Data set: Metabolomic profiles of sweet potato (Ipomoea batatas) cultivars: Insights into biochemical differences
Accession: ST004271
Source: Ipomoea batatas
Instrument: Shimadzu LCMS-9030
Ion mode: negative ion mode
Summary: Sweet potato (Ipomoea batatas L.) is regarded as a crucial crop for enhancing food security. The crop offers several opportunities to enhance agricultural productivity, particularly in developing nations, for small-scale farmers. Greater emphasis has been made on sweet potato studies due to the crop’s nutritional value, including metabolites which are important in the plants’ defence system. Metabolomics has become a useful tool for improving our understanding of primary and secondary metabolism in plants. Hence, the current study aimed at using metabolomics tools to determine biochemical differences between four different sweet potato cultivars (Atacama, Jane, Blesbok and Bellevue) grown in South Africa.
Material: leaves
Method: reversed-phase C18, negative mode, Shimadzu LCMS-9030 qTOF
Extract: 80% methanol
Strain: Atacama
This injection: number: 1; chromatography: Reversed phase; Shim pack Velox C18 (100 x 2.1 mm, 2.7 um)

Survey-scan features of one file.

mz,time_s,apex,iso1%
707.1251,223,2.3e3,-
792.1747,223,2.2e3,-
543.0796,223,2.1e3,-
733.1652,223,1.5e3,-
495.2453,223,1.4e3,-
503.1202,223,1.0e3,-
815.1696,223,3.1e3,42
901.2369,223,2.3e3,-
465.1045,223,2.2e3,-
421.1364,223,1.4e3,-
626.7568,223,1.2e3,-
939.2221,223,1.1e3,-
469.0822,224,4.0e3,-
791.1639,224,2.3e3,-
721.1465,224,2.1e3,-
542.1355,224,2.1e3,-
997.2312,224,2.0e3,-
983.2152,224,1.8e3,-
277.1554,224,1.3e3,-
855.1987,224,1.3e3,-
557.0963,224,1.1e3,-
742.1761,224,1.0e3,-
533.2303,224,9.8e2,-
526.1213,224,2.8e3,60
883.1965,224,2.4e3,59
491.1211,224,1.8e3,-
842.1726,224,1.6e3,68
338.0958,224,1.6e3,-
781.1789,224,1.3e3,-
468.1632,224,1.0e3,-
635.1638,224,3.6e3,40
485.1289,224,2.8e3,31
595.1321,224,2.6e3,39
697.1685,224,2.2e3,-
692.1624,224,2.1e3,-
593.1519,224,1.7e3,-
441.1418,224,1.5e3,-
283.0856,224,1.4e3,-
575.0183,224,1.4e3,-
708.1325,224,1.2e3,-
929.2354,224,1.2e3,-
982.2473,224,1.1e3,-
477.1058,224,1.1e3,-
780.1746,224,1.1e3,-
545.0951,224,1.1e3,-
710.1462,224,3.2e3,-
529.1061,224,3.2e3,-
667.1527,224,3.0e3,51
723.1162,224,2.3e3,-
575.1410,224,2.0e3,-
522.1114,224,1.9e3,-
741.1701,224,1.8e3,-
691.1374,224,1.8e3,-
591.1361,224,1.8e3,-
383.0084,224,1.7e3,-
720.1573,224,1.6e3,-
587.1053,224,1.6e3,-
801.1885,224,1.4e3,-
592.1319,224,1.3e3,-
757.1892,224,1.3e3,-
433.2042,224,1.3e3,-
499.6072,224,1.3e3,-
978.2053,225,2.8e3,-
467.1600,225,2.6e3,-
385.1635,225,2.1e3,-
787.1767,225,2.1e3,59
564.1415,225,1.8e3,-
659.1278,225,1.5e3,-
751.1560,225,1.5e3,-
653.1704,225,1.5e3,-
689.1385,225,1.5e3,-
855.1833,225,1.3e3,-
528.1128,225,1.1e3,-
542.6371,225,1.0e3,-
667.6528,225,1.0e3,-
982.2567,225,9.8e2,-
311.0775,225,9.8e2,-
605.1515,225,4.0e3,35
662.1284,225,3.7e3,-
699.1605,225,3.2e3,41
523.1181,225,2.5e3,56
439.1249,225,2.4e3,-
895.1996,225,2.4e3,63
713.1620,225,2.3e3,-
724.1615,225,1.7e3,-
641.1551,225,1.6e3,-
783.1848,225,1.4e3,-
349.1874,225,1.3e3,-
691.1611,225,1.3e3,48
549.1218,225,1.3e3,-
608.1400,225,1.3e3,-
457.1360,225,1.2e3,-
599.1396,225,1.2e3,-
555.1242,225,1.2e3,-
604.1352,225,1.1e3,-
674.1372,225,9.8e2,-
449.1100,225,3.7e3,28
433.1138,225,3.7e3,-
530.1238,225,2.8e3,42
469.0495,225,2.2e3,-
